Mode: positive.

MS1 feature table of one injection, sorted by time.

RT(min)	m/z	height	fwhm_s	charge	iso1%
4.00	110.021	1.5e1	6	-	-
4.00	114.971	1.1e1	7	-	-
4.01	338.062	2.7e1	2	-	-
4.01	635.294	2.2e1	3	-	-
4.02	191.144	5.1e1	2	-	-
4.02	645.299	1.1e1	2	-	-
4.03	661.302	2.7e1	3	-	-
4.04	593.122	3.4e1	5	1	42
4.05	591.608	5.2e1	3	-	-
4.05	708.068	3.1e1	4	-	-
4.06	1151.287	4.7e1	3	1	73
4.06	330.553	2.2e1	4	-	-
4.07	1520.269	5.4e1	4	-	-
4.08	481.980	1.7e1	3	-	-
4.09	960.130	1.7e1	2	-	-
4.11	610.265	4.3e1	3	-	-
4.12	431.102	6.2e1	4	-	-
4.12	595.157	3.8e1	5	-	-
4.12	447.094	3.4e1	3	-	-
4.12	169.050	2.6e1	3	-	-
4.12	158.007	1.6e1	5	-	-
4.12	592.254	1.5e1	4	-	-
4.12	112.017	1.1e1	11	-	-
4.13	452.008	1.1e1	4	-	-
4.14	691.643	3.2e1	3	3	67
4.14	774.194	3.1e1	3	-	-
4.15	603.105	4.7e1	5	-	-
4.15	141.058	2.6e1	3	-	-
4.15	311.048	1.3e1	3	-	-
4.16	567.860	5.2e1	5	-	-
4.16	461.268	1.7e1	3	-	-
4.16	1168.233	1.2e1	4	-	-
4.16	111.977	1.1e1	4	-	-
4.17	587.139	6.0e1	4	-	-
4.17	659.085	2.3e1	4	-	-
4.18	664.067	5.2e1	6	1	62
4.18	971.231	1.0e1	3	-	-
4.19	186.959	3.2e1	9	-	-
4.19	159.101	2.9e1	4	-	-
4.19	199.065	2.4e1	3	-	-
4.19	409.208	1.0e1	4	-	-
4.20	141.960	3.3e1	23	-	-
4.20	1159.295	2.6e1	4	-	-
4.20	100.508	9.1e0	8	-	-
4.20	159.961	8.1e0	5	-	-
4.21	635.250	2.3e1	4	-	-
4.22	158.000	1.3e1	5	-	-
4.22	145.937	1.1e1	4	-	-
4.23	757.216	4.2e1	6	-	-
4.23	689.108	8.1e0	7	-	-
4.24	130.967	3.7e1	4	-	-
4.24	481.244	1.3e1	3	-	-
4.24	113.965	4.5e1	11	-	-
4.25	332.118	6.0e1	3	-	-
4.25	151.038	1.7e1	7	-	-
4.25	112.020	1.2e1	7	-	-
4.26	449.114	3.6e1	7	-	-
4.26	627.143	1.2e1	4	-	-
4.27	169.981	1.1e1	3	-	-
4.28	738.075	1.5e1	4	-	-
4.28	648.567	1.3e1	5	-	-
4.29	633.113	4.1e1	5	-	-
4.29	533.169	2.5e1	4	-	-
4.29	647.087	1.2e1	4	-	-
4.30	594.158	2.9e1	4	-	-
4.31	417.243	1.0e1	3	-	-
4.32	128.952	3.5e1	17	-	-
4.32	662.347	1.0e1	3	-	-
4.34	158.002	1.8e1	6	-	-
4.35	141.962	2.5e1	4	-	-
4.35	113.965	4.7e1	31	-	-
4.35	579.173	3.9e1	2	-	-
4.35	301.162	1.0e1	3	-	-
4.36	130.968	4.5e1	21	-	-
4.36	799.469	1.3e1	4	-	-
4.38	105.033	4.1e1	3	-	-
4.38	593.146	3.0e1	13	-	-
4.38	407.065	1.9e1	3	2	38
4.38	613.155	1.0e1	6	-	-
4.39	755.174	4.6e1	3	-	-
4.39	795.136	1.6e1	3	-	-
4.40	337.054	4.3e1	4	-	-
4.40	1543.395	3.5e1	3	-	-
4.40	577.162	2.8e1	3	-	-
4.41	771.209	5.0e1	3	-	-
4.41	1381.352	3.3e1	3	-	-
4.41	485.241	2.1e1	5	-	-
4.41	841.133	6.0e1	3	-	-
4.41	801.181	5.1e1	5	-	-
4.41	1574.411	3.5e1	2	-	-
4.41	623.119	3.2e1	3	-	-
4.42	785.193	4.4e1	3	-	-
4.42	1464.298	4.3e1	3	-	-
4.42	840.123	4.2e1	5	-	-
4.42	682.108	2.2e1	3	-	-
4.42	676.085	1.2e1	3	-	-
4.44	219.104	5.1e1	3	-	-
4.45	155.032	2.3e1	4	-	-
4.45	112.014	1.8e1	4	-	-
4.45	177.054	1.4e1	5	-	-
4.46	528.280	3.2e1	3	-	-
4.46	581.185	1.6e1	7	-	-
4.47	128.953	4.6e1	17	-	-
4.47	580.171	2.5e1	4	-	-
4.47	209.079	2.0e1	4	-	-
4.47	111.981	1.5e1	3	-	-
4.48	346.236	3.2e1	2	-	-
4.48	158.002	1.5e1	3	-	-
4.49	736.741	5.5e1	3	3	120
4.49	772.226	3.2e1	3	-	-
4.50	771.213	6.2e1	3	-	-
4.50	802.236	3.2e1	3	1	47
4.50	127.039	1.0e1	6	-	-
4.50	738.234	7.1e0	4	-	-
4.51	111.019	3.5e1	17	-	-
4.52	536.215	3.0e1	3	-	-
4.52	597.164	4.3e1	3	-	-
4.52	1365.302	3.7e1	2	-	-
4.52	112.019	1.4e1	6	-	-
4.53	201.121	2.8e1	4	-	-
4.53	699.133	2.6e1	3	-	-
4.54	156.974	1.3e1	4	-	-
4.55	171.998	8.1e0	5	-	-
4.56	141.964	3.2e1	9	-	-
4.56	158.008	1.5e1	7	-	-
4.56	110.018	1.4e1	16	-	-
4.56	159.967	9.1e0	4	-	-
4.57	111.985	1.2e1	11	-	-
4.57	693.380	9.1e0	5	-	-
4.57	579.178	3.7e1	7	-	-
4.59	593.149	6.0e1	10	-	-
4.59	610.186	2.5e1	4	-	-
4.60	302.206	4.9e1	4	-	-
4.60	143.118	2.3e1	4	-	-
4.62	163.131	5.0e1	4	-	-
4.62	342.224	3.9e1	5	-	-
4.62	114.976	7.6e0	3	-	-
4.63	233.084	4.2e1	3	-	-
4.63	640.177	3.2e1	4	-	-
4.63	186.959	2.5e1	4	-	-
4.65	141.961	3.2e1	5	-	-
4.65	158.003	1.3e1	7	-	-
4.66	543.188	6.1e1	3	-	-
4.66	182.981	8.1e0	3	-	-
4.67	207.137	1.6e1	3	-	-
4.67	177.056	7.1e0	3	-	-
4.68	578.170	2.2e1	4	-	-
4.68	165.056	2.3e1	3	-	-
4.69	332.158	2.8e1	3	-	-
4.69	576.133	1.6e1	4	-	-
4.70	620.139	1.5e1	4	-	-
4.73	544.056	3.6e1	4	-	-
4.73	736.409	1.7e1	5	-	-
4.74	656.181	4.5e1	3	-	-
4.74	832.210	2.8e1	5	-	-
4.74	831.252	5.3e1	4	-	-
4.74	625.177	4.4e1	6	-	-
4.74	184.983	8.1e0	6	-	-
4.75	128.950	3.9e1	7	-	-
4.75	112.017	1.6e1	14	-	-
4.75	699.388	1.1e1	3	-	-
4.75	591.151	9.1e0	4	-	-
4.76	111.978	9.4e0	6	-	-
4.77	344.256	4.6e1	3	-	-
4.77	111.020	3.6e1	18	-	-
4.77	158.005	1.7e1	11	-	-
4.77	100.506	1.0e1	6	-	-
4.78	113.965	4.8e1	29	-	-
4.80	578.166	2.9e1	8	-	-
4.81	186.958	3.3e1	6	-	-
4.81	112.023	1.7e1	6	-	-
4.82	758.026	4.5e1	3	3	127
4.82	508.218	8.1e0	4	-	-
4.84	147.045	5.1e1	4	-	-
4.84	828.175	3.8e1	2	-	-
4.84	165.056	1.5e1	3	-	-
4.85	1625.358	4.9e1	4	-	-
4.85	428.071	3.6e1	4	-	-
4.85	678.086	3.3e1	4	-	-
4.85	1511.398	3.6e1	3	-	-
4.85	209.154	2.6e1	4	-	-
4.85	834.198	1.8e1	2	-	-
4.86	1595.328	5.1e1	4	1	62
4.86	775.063	4.7e1	4	-	-
4.86	914.133	1.5e1	3	-	-
4.87	772.824	4.7e1	3	-	-
4.87	813.675	1.5e1	3	-	-
4.88	797.672	4.6e1	5	-	-
4.88	827.133	3.5e1	4	-	-
4.89	793.197	5.4e1	5	-	-
4.89	413.067	3.9e1	4	-	-
4.89	648.082	3.7e1	4	-	-
4.89	229.145	7.2e0	4	-	-
4.90	625.176	4.2e1	4	-	-
4.91	510.128	2.5e1	3	-	-
4.91	115.964	1.0e1	4	-	-
4.92	463.125	4.5e1	3	-	-
4.92	128.951	3.9e1	8	-	-
4.92	641.178	3.0e1	3	-	-
4.93	112.018	1.7e1	5	-	-
4.93	729.490	1.4e1	4	-	-
4.93	514.145	1.3e1	4	-	-
4.94	225.076	4.3e1	3	-	-
4.94	366.204	3.4e1	3	-	-
4.95	712.240	3.1e1	3	-	-
4.95	424.209	7.1e0	5	-	-
4.96	159.962	1.1e1	6	-	-
4.96	596.177	3.6e1	6	-	-
4.96	186.955	3.3e1	6	-	-
4.96	171.995	1.4e1	4	-	-
4.97	495.134	2.9e1	3	-	-
4.97	393.220	2.3e1	4	-	-
4.97	100.507	9.1e0	4	-	-
4.99	624.271	3.7e1	10	-	-
4.99	111.990	1.3e1	6	-	-
5.00	715.233	8.1e0	5	-	-
5.01	624.285	3.3e1	5	-	-
5.01	515.171	2.1e1	3	-	-
5.02	145.937	1.4e1	7	-	-
5.03	638.180	4.4e1	3	-	-
5.03	511.234	1.8e1	2	-	-
5.03	961.230	1.1e1	4	-	-
5.04	371.211	2.8e1	3	-	-
5.04	534.200	1.8e1	4	-	-
5.04	114.972	1.2e1	8	-	-
5.04	102.014	8.1e0	4	-	-
5.06	128.954	4.5e1	13	-	-
5.06	111.985	1.7e1	7	-	-
5.06	115.968	1.0e1	4	-	-
5.06	703.110	1.0e1	4	-	-
5.07	596.280	4.1e1	4	-	-
5.08	347.080	5.8e1	2	-	-
5.09	580.155	2.3e1	2	-	-
5.10	463.160	3.9e1	3	-	-
5.10	478.110	3.3e1	2	-	-
5.10	145.048	2.3e1	2	-	-
5.10	581.173	9.6e0	6	-	-
5.11	594.279	5.2e1	3	-	-
5.11	425.206	4.7e1	4	-	-
5.11	163.065	3.6e1	3	-	-
5.11	177.056	2.7e1	4	-	-
5.11	127.038	2.5e1	4	-	-
5.12	838.397	2.0e1	5	-	-
5.12	552.258	5.2e1	6	-	-
5.13	171.988	1.0e1	3	-	-
5.13	657.153	1.0e1	4	-	-
5.15	393.209	5.6e1	4	-	-
5.15	130.968	5.4e1	33	-	-
5.15	111.983	1.6e1	7	-	-
5.16	589.336	1.5e1	4	-	-
5.17	824.122	1.5e1	3	-	-
5.17	535.123	1.5e1	3	-	-
5.17	156.972	1.4e1	4	-	-
5.17	100.508	1.4e1	5	-	-
5.19	503.190	5.1e1	3	-	-
5.19	655.181	4.8e1	6	-	-
5.19	315.228	3.1e1	3	-	-
5.21	323.125	1.1e1	2	-	-
5.22	358.140	1.3e1	3	-	-
5.23	263.977	3.5e1	3	-	-
5.23	786.224	2.2e1	4	-	-
5.23	100.512	1.0e1	4	-	-
5.23	1009.833	9.4e0	4	-	-
5.23	105.034	3.1e1	3	-	-
5.23	452.017	1.4e1	3	-	-
5.24	796.302	2.6e1	4	-	-
5.24	550.245	2.1e1	6	-	-
5.24	802.245	1.2e1	4	-	-
5.25	892.190	5.9e1	4	-	-
5.25	862.202	5.7e1	3	-	-
5.25	858.175	4.1e1	2	-	-
5.25	158.005	1.5e1	3	-	-
5.26	877.146	2.2e1	5	-	-
5.26	143.962	1.0e1	5	-	-
5.27	857.180	2.0e1	5	-	-
5.27	110.019	1.6e1	3	-	-
5.28	112.017	2.4e1	9	-	-
5.28	115.963	1.0e1	6	-	-
5.28	1530.297	5.8e1	2	1	96
5.28	1478.373	3.8e1	3	-	-
5.29	1017.241	3.7e1	3	-	-
5.29	1970.524	2.7e1	3	-	-
5.29	1499.351	1.0e1	3	-	-
5.30	522.248	6.2e1	6	1	30
5.31	509.130	3.0e1	6	-	-
5.31	508.117	2.8e1	5	-	-
5.31	1500.310	2.4e1	3	-	-
5.31	735.218	1.1e1	3	-	-
5.32	633.087	3.7e1	3	-	-
5.32	999.240	2.8e1	3	-	-
5.34	133.106	1.3e1	3	-	-
5.34	817.069	7.1e0	5	-	-
5.35	266.060	2.5e1	3	-	-
5.35	171.989	1.3e1	3	-	-
5.36	625.172	1.0e1	4	-	-
5.37	195.140	5.2e1	4	-	-
5.39	186.959	3.5e1	10	-	-
5.40	128.953	4.7e1	14	-	-
5.40	158.005	1.7e1	6	-	-
5.41	113.966	5.4e1	18	-	-
5.42	684.209	3.2e1	4	-	-
5.42	433.110	7.7e0	4	-	-
5.44	775.196	3.9e1	4	-	-
5.44	100.513	9.1e0	5	-	-
5.45	102.012	9.1e0	4	-	-
5.45	145.935	9.1e0	4	-	-
5.45	112.021	1.8e1	5	-	-
5.45	114.962	1.0e1	3	-	-
5.46	283.152	3.4e1	2	-	-
5.47	112.960	9.1e0	3	-	-
5.48	491.118	4.3e1	4	-	-
5.48	209.086	1.2e1	6	-	-
5.49	175.151	3.3e1	3	-	-
5.49	509.145	2.6e1	4	-	-
5.50	741.202	2.8e1	4	-	-
5.50	115.964	1.2e1	5	-	-
5.50	752.247	8.1e0	4	-	-
5.51	130.967	5.0e1	4	-	-
5.52	759.209	6.2e1	4	-	-
5.52	755.249	4.2e1	4	-	-
5.52	117.938	9.1e0	4	-	-
5.53	671.203	2.9e1	3	-	-
5.53	782.308	9.1e0	4	-	-
5.55	793.180	1.6e1	4	-	-
5.56	154.985	1.4e1	4	-	-
5.56	452.235	1.2e1	3	-	-
5.56	511.194	2.6e1	3	-	-
5.56	558.155	2.6e1	3	-	-
5.57	592.199	4.5e1	5	-	-
5.57	667.217	1.7e1	2	-	-
5.57	112.960	1.7e1	3	-	-
5.57	823.084	1.5e1	5	-	-
5.58	128.954	4.4e1	10	-	-
5.58	145.931	1.1e1	9	-	-
5.61	156.977	1.0e1	4	-	-
5.61	736.268	1.2e1	4	-	-
5.62	661.207	3.1e1	5	-	-
5.62	491.121	2.3e1	4	-	-
5.62	209.083	1.4e1	5	-	-
5.63	468.234	5.3e1	4	-	-
5.63	494.132	2.1e1	10	-	-
5.63	387.149	1.3e1	4	-	-
5.63	967.281	1.0e1	5	-	-
5.64	720.219	4.9e1	3	-	-
5.64	519.244	2.4e1	5	-	-
5.64	112.016	2.1e1	13	-	-
5.65	804.264	2.6e1	4	-	-
5.66	772.258	2.4e1	3	-	-
5.66	169.979	1.6e1	4	-	-
5.67	419.158	3.9e1	3	-	-
5.67	186.961	3.5e1	4	-	-
5.67	438.169	1.4e1	4	-	-
5.67	110.022	1.1e1	3	-	-
5.67	100.510	1.0e1	16	-	-
5.68	493.137	5.3e1	5	-	-
5.68	405.134	4.8e1	3	-	-
5.68	743.229	3.0e1	4	-	-
5.68	111.986	2.6e1	4	-	-
5.68	798.347	1.4e1	5	-	-
5.70	742.195	5.6e1	3	-	-
5.70	671.199	2.5e1	4	-	-
5.71	997.279	1.4e1	5	-	-
5.72	515.246	6.1e1	5	-	-
5.72	110.019	1.9e1	4	-	-
5.72	791.267	9.1e0	8	-	-
5.73	285.172	4.8e1	7	-	-
5.74	458.731	1.7e1	2	-	-
5.78	112.015	2.0e1	4	-	-
5.78	741.200	2.4e1	5	-	-
5.80	451.252	2.5e1	3	-	-
5.83	1054.328	1.3e1	4	-	-
5.83	139.990	9.2e0	9	-	-
5.84	165.025	1.4e1	2	-	-
5.84	941.239	9.5e0	4	-	-
5.88	775.196	5.0e1	4	-	-
5.88	130.011	1.5e1	11	-	-
5.89	139.038	6.1e1	4	-	-
5.89	121.029	3.7e1	3	-	-
5.91	186.957	3.3e1	6	-	-
5.92	689.200	3.5e1	5	-	-
5.92	341.140	3.1e1	5	-	-
5.93	358.141	4.6e1	4	-	-
5.93	311.131	2.9e1	4	-	-
5.93	690.223	2.4e1	4	-	-
5.94	111.981	1.7e1	5	-	-
5.95	171.991	1.4e1	10	-	-
5.96	112.017	2.8e1	16	-	-
5.96	925.089	1.2e1	4	-	-
5.97	128.954	5.0e1	4	-	-
5.97	154.989	1.3e1	7	-	-
5.98	102.018	1.3e1	4	-	-
5.99	186.960	4.6e1	6	-	-
5.99	211.131	2.2e1	3	-	-
6.00	1491.147	1.7e1	4	-	-
6.02	145.932	1.0e1	7	-	-
6.04	469.111	5.3e1	3	-	-
6.04	631.167	4.9e1	3	-	-
6.04	719.219	1.9e1	5	-	-
6.04	674.257	1.3e1	3	-	-
6.05	159.959	9.7e0	8	-	-
